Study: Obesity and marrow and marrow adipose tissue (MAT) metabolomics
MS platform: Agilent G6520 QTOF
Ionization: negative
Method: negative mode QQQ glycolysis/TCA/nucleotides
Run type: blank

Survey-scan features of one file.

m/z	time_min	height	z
233.061	19.40	6.7e2	-
365.891	19.41	1.2e3	-
506.299	19.41	5.6e2	-
367.891	19.43	6.7e2	-
253.017	19.43	6.0e2	-
276.055	19.43	5.6e2	-
272.887	19.45	1.1e3	-
502.273	19.45	1.0e3	-
249.115	19.45	7.9e2	-
661.372	19.45	5.9e2	1
260.923	19.46	6.4e2	-
248.048	19.46	6.1e2	-
673.348	19.48	8.1e2	-
681.354	19.48	6.7e2	-
281.251	19.48	5.9e2	-
474.249	19.50	7.0e2	-
256.236	19.51	9.0e2	-
485.275	19.51	7.1e2	-
389.121	19.51	6.0e2	-
337.901	19.53	1.2e3	-
445.247	19.53	8.4e2	-
348.876	19.53	7.7e2	-
517.284	19.55	1.2e3	-
329.095	19.55	7.6e2	-
130.993	19.55	5.8e2	-
665.333	19.55	5.7e2	-
368.887	19.55	5.6e2	-
284.270	19.56	1.1e3	-
472.250	19.56	9.3e2	-
388.136	19.56	9.1e2	-
313.910	19.56	9.1e2	-
544.306	19.56	6.3e2	-
450.314	19.56	5.8e2	-
332.918	19.56	5.7e2	-
116.072	19.56	5.7e2	-
248.044	19.58	6.9e2	-
329.098	19.58	6.1e2	-
605.345	19.60	6.6e2	-
699.352	19.60	5.8e2	-
367.886	19.61	6.0e2	-
214.914	19.61	5.6e2	-
517.278	19.63	1.1e3	1
352.860	19.63	8.3e2	-
516.289	19.63	5.8e2	-
256.238	19.64	1.2e3	-
347.087	19.64	6.0e2	-
401.199	19.64	5.6e2	-
297.824	19.66	8.1e2	-
418.231	19.68	1.0e3	-
420.228	19.68	6.7e2	-
727.364	19.69	8.3e2	-
270.906	19.69	5.7e2	-
491.270	19.73	1.1e3	-
249.975	19.73	1.0e3	-
477.274	19.73	7.7e2	-
486.256	19.74	1.1e3	-
326.023	19.74	7.0e2	-
347.094	19.74	6.6e2	-
446.242	19.76	1.3e3	-
464.269	19.76	1.0e3	-
341.038	19.76	6.3e2	-
403.003	19.76	6.3e2	-
636.367	19.76	6.2e2	-
519.277	19.76	5.7e2	-
299.823	19.76	5.6e2	-
435.287	19.79	8.4e2	-
250.980	19.79	7.0e2	-
193.054	19.79	5.5e2	-
517.284	19.81	1.2e3	-
249.116	19.81	6.6e2	-
331.106	19.81	6.1e2	-
506.301	19.81	6.1e2	-
471.262	19.83	7.5e2	-
516.291	19.83	6.6e2	-
434.298	19.84	9.9e2	-
156.945	19.84	7.4e2	-
447.271	19.84	7.3e2	-
473.264	19.86	1.0e3	-
531.303	19.86	8.7e2	-
212.932	19.86	8.4e2	-
397.869	19.86	7.5e2	-
275.107	19.86	5.5e2	-
416.271	19.86	5.5e2	-
419.216	19.88	9.6e2	-
293.895	19.88	9.6e2	-
347.088	19.88	7.5e2	-
253.016	19.88	5.4e2	-
211.933	19.89	8.6e2	-
388.137	19.91	7.5e2	-
289.103	19.91	6.1e2	-
390.254	19.93	8.9e2	-
581.355	19.93	5.5e2	-
331.920	19.94	7.1e2	-
444.866	19.94	7.1e2	-
317.095	19.94	5.9e2	-
664.330	19.94	5.5e2	-
395.869	19.94	5.5e2	-
486.261	19.96	9.3e2	-
119.026	19.98	6.4e2	-
476.329	19.98	5.9e2	-
316.064	19.98	5.6e2	-
348.878	19.99	8.8e2	-
352.861	19.99	7.1e2	-
326.025	19.99	6.6e2	-
402.998	20.01	9.1e2	-
434.296	20.03	8.3e2	-
297.004	20.03	7.6e2	-
211.932	20.03	7.4e2	-
348.883	20.03	6.8e2	-
545.299	20.03	6.0e2	-
449.293	20.04	1.1e3	-
194.911	20.04	8.6e2	-
332.915	20.04	8.3e2	-
502.271	20.04	8.1e2	-
527.278	20.04	7.6e2	-
445.240	20.04	7.0e2	-
418.230	20.06	1.1e3	-
253.018	20.06	5.8e2	-
337.898	20.08	9.4e2	-
474.255	20.08	7.4e2	-
235.922	20.08	7.2e2	-
485.268	20.09	1.0e3	-
486.256	20.09	8.2e2	-
257.927	20.13	1.2e3	-
293.892	20.13	1.2e3	-
527.286	20.13	7.6e2	-
367.887	20.13	6.5e2	-
475.283	20.13	5.9e2	-
579.334	20.14	8.4e2	-
464.271	20.14	8.4e2	-
445.246	20.16	9.5e2	-
419.217	20.16	8.5e2	-
697.353	20.16	7.8e2	-
502.276	20.18	7.6e2	-
348.874	20.18	7.5e2	-
257.821	20.18	7.2e2	-
257.926	20.19	9.0e2	-
514.300	20.19	5.7e2	-
635.360	20.21	1.2e3	-
474.253	20.21	6.9e2	-
519.279	20.21	6.1e2	-
491.273	20.24	8.9e2	-
281.250	20.24	8.0e2	-
388.133	20.24	7.9e2	-
663.349	20.24	6.9e2	-
233.057	20.24	6.6e2	-
477.265	20.26	9.7e2	-
211.933	20.26	8.1e2	-
119.020	20.26	6.9e2	-
506.300	20.27	6.1e2	-
249.977	20.29	9.0e2	-
465.263	20.29	6.9e2	-
661.376	20.29	6.0e2	-
194.908	20.31	7.8e2	-
358.157	20.31	5.9e2	-
442.869	20.32	9.3e2	-
532.321	20.32	8.3e2	-
764.053	20.32	6.3e2	-
367.889	20.32	6.1e2	-
397.867	20.32	6.0e2	-
209.064	20.32	5.8e2	-
502.269	20.34	8.1e2	-
411.080	20.34	6.8e2	-
673.346	20.34	6.5e2	1
605.347	20.34	6.2e2	-
301.015	20.34	5.6e2	-
460.240	20.34	5.6e2	-
255.822	20.36	8.1e2	-
371.977	20.36	7.8e2	-
260.920	20.36	7.1e2	-
331.103	20.36	6.5e2	-
129.020	20.36	6.0e2	-
450.314	20.36	5.6e2	-
293.996	20.37	7.6e2	-
329.093	20.37	6.0e2	-
527.276	20.39	8.3e2	-
491.265	20.39	8.2e2	-
155.947	20.39	8.0e2	-
440.874	20.39	7.7e2	-
505.283	20.41	1.2e3	-
460.235	20.41	7.9e2	-
474.256	20.41	7.5e2	-
233.061	20.41	5.7e2	-
248.045	20.41	5.5e2	-
546.318	20.44	8.0e2	-
117.019	20.44	6.1e2	-
156.945	20.44	5.4e2	-
119.024	20.46	6.5e2	-
249.115	20.46	6.4e2	-
130.992	20.46	5.5e2	-
637.339	20.47	8.4e2	-
544.301	20.47	5.6e2	-
446.241	20.49	1.0e3	-
502.274	20.49	7.3e2	-
259.924	20.51	8.5e2	-
474.260	20.51	7.8e2	-
663.349	20.51	7.3e2	-
516.286	20.51	6.6e2	-
326.025	20.51	6.4e2	-
471.258	20.51	6.0e2	-
514.287	20.51	5.7e2	-
531.311	20.52	7.9e2	-
506.291	20.52	6.6e2	-
527.285	20.52	6.6e2	-
317.095	20.52	5.8e2	-
532.317	20.54	8.6e2	-
332.919	20.54	7.4e2	-
401.203	20.56	6.3e2	-
532.320	20.57	9.7e2	-
447.266	20.57	6.9e2	-
250.983	20.57	6.7e2	-
514.297	20.57	6.2e2	-
477.271	20.59	1.0e3	-
184.986	20.59	9.6e2	-
486.252	20.59	8.5e2	-
419.215	20.59	7.8e2	-
475.287	20.59	5.8e2	-
194.907	20.61	9.7e2	-
408.283	20.61	9.1e2	-
435.283	20.61	6.5e2	-
476.319	20.62	6.2e2	-
261.060	20.62	5.7e2	-
474.845	20.64	8.3e2	-
502.265	20.64	8.1e2	-
420.223	20.64	6.3e2	-
474.255	20.66	6.5e2	-
639.323	20.66	5.6e2	-
284.269	20.67	1.2e3	-
472.248	20.67	8.3e2	-
421.213	20.67	5.9e2	-
136.892	20.67	5.5e2	-
339.035	20.69	1.0e3	-
250.980	20.69	7.6e2	-
395.870	20.69	6.2e2	-
476.334	20.69	5.6e2	-
235.924	20.69	5.5e2	-
491.272	20.71	8.1e2	-
477.265	20.72	8.1e2	-
397.869	20.72	6.9e2	-
275.111	20.72	5.9e2	-
636.360	20.74	5.9e2	-
214.914	20.76	6.3e2	-
486.257	20.77	7.8e2	-
445.238	20.77	7.3e2	-
367.885	20.79	6.0e2	-
270.901	20.79	5.8e2	-
198.955	20.81	1.1e3	-
434.299	20.81	9.3e2	-
397.864	20.81	8.1e2	-
174.060	20.82	6.7e2	-
352.859	20.84	8.8e2	-
502.275	20.84	8.6e2	-
332.918	20.84	7.4e2	-
194.913	20.84	6.9e2	-
416.269	20.84	5.8e2	-
371.869	20.84	5.6e2	-
211.934	20.86	7.7e2	-
531.305	20.86	7.6e2	-
276.932	20.86	7.5e2	-
506.300	20.86	6.5e2	-
257.820	20.86	6.0e2	-
528.297	20.86	5.5e2	-
579.330	20.87	6.1e2	-
261.056	20.87	5.7e2	-
294.891	20.89	9.2e2	-
313.909	20.89	8.6e2	-
156.947	20.90	6.5e2	-
458.230	20.90	5.7e2	-
681.350	20.92	6.2e2	-
255.825	20.92	6.1e2	-
345.095	20.94	1.1e3	-
491.268	20.94	8.7e2	-
637.339	20.94	8.4e2	-
214.913	20.94	6.6e2	-
270.905	20.95	7.1e2	-
447.263	20.97	6.6e2	-
529.293	20.99	1.3e3	-
134.894	20.99	1.2e3	-
418.232	20.99	8.9e2	-
329.095	21.00	7.2e2	-
253.017	21.00	5.5e2	-
176.046	21.02	9.2e2	-
331.102	21.02	5.7e2	-
471.267	21.02	5.5e2	-
212.931	21.04	7.8e2	-
248.049	21.04	5.9e2	-
332.917	21.05	7.0e2	-
681.344	21.05	6.9e2	-
663.347	21.07	6.9e2	-
527.279	21.07	5.6e2	-
727.361	21.09	6.2e2	-
255.822	21.09	6.0e2	-
544.302	21.10	5.6e2	-
281.250	21.10	5.4e2	-
464.267	21.12	8.6e2	-
458.224	21.12	5.5e2	-
136.937	21.14	8.5e2	-
367.888	21.14	6.2e2	-
435.291	21.14	6.0e2	-
486.257	21.15	9.0e2	-
442.870	21.17	8.4e2	-
253.020	21.17	6.1e2	-
198.955	21.19	9.4e2	-
472.252	21.19	8.4e2	-
347.091	21.19	5.8e2	-
475.276	21.20	7.5e2	-
673.338	21.20	6.4e2	-
474.260	21.22	6.0e2	-
402.996	21.22	5.7e2	-
531.308	21.24	7.6e2	-
447.272	21.24	7.5e2	-
297.823	21.24	6.4e2	-
664.340	21.25	6.1e2	-
155.947	21.27	6.8e2	-
191.020	21.29	1.2e3	-
515.282	21.29	1.2e3	-
309.100	21.29	6.9e2	-
697.348	21.29	5.8e2	-
490.289	21.30	9.0e2	-
435.281	21.30	7.7e2	-
156.946	21.30	6.4e2	-
464.271	21.32	8.3e2	-
270.900	21.32	8.1e2	-
477.269	21.34	9.5e2	-
474.843	21.34	8.3e2	-
256.236	21.35	7.5e2	-
233.062	21.35	6.2e2	-
491.269	21.37	7.8e2	-
471.259	21.37	6.2e2	-
248.043	21.39	7.2e2	-
527.275	21.39	5.6e2	-
352.859	21.40	7.9e2	-
637.339	21.40	6.6e2	-
447.266	21.40	6.2e2	-
473.268	21.42	9.6e2	-
515.291	21.42	9.0e2	1
517.281	21.42	7.2e2	1
249.975	21.42	7.2e2	-
332.918	21.42	6.6e2	-
446.238	21.44	9.1e2	-
211.931	21.45	7.5e2	-
434.294	21.45	7.2e2	-
297.826	21.49	5.6e2	-
515.287	21.50	1.0e3	-
635.359	21.50	9.2e2	-
395.869	21.50	6.0e2	-
348.878	21.54	7.6e2	-
499.276	21.54	5.9e2	-
352.864	21.55	5.5e2	-
176.828	21.60	5.9e2	-
418.235	21.65	6.8e2	-
532.312	21.67	6.4e2	-
499.286	21.67	6.1e2	-
338.897	21.68	1.0e3	-
502.273	21.68	6.3e2	-
235.923	21.68	5.8e2	-
309.101	21.68	5.6e2	-
473.269	21.70	9.4e2	-
434.301	21.70	6.9e2	-
442.873	21.70	6.8e2	-
531.303	21.70	6.4e2	-
491.270	21.72	7.9e2	-
388.129	21.73	6.2e2	-
505.283	21.75	8.1e2	-
219.846	21.80	9.9e2	-
259.818	21.82	6.8e2	-
161.843	21.83	8.8e2	-
513.298	21.87	9.9e2	-
464.271	21.87	6.7e2	-
390.253	21.87	5.6e2	-
327.018	21.88	9.0e2	-
352.858	21.88	8.7e2	-
418.230	21.90	7.8e2	-
360.971	21.90	6.8e2	-
294.891	21.92	6.5e2	-
335.801	21.93	7.3e2	-
299.822	21.97	1.0e3	-
174.831	21.97	8.3e2	-
166.833	21.97	6.3e2	-
201.803	21.98	1.1e3	-
154.998	21.98	6.6e2	-
221.845	21.98	6.3e2	-
515.281	22.02	8.4e2	1
808.119	22.03	1.0e3	-
403.559	22.05	7.7e2	-
490.284	22.05	7.5e2	-
442.872	22.05	6.7e2	-
445.246	22.05	5.6e2	-
289.914	22.07	1.0e3	-
335.906	22.07	8.2e2	-
346.879	22.08	1.1e3	-
477.267	22.08	6.3e2	-
260.919	22.13	8.0e2	-
444.244	22.15	1.2e3	-
256.238	22.15	1.1e3	-
281.249	22.17	5.7e2	-
219.845	22.18	7.6e2	-
517.282	22.18	6.7e2	-
440.872	22.20	5.6e2	-
174.829	22.20	5.5e2	-
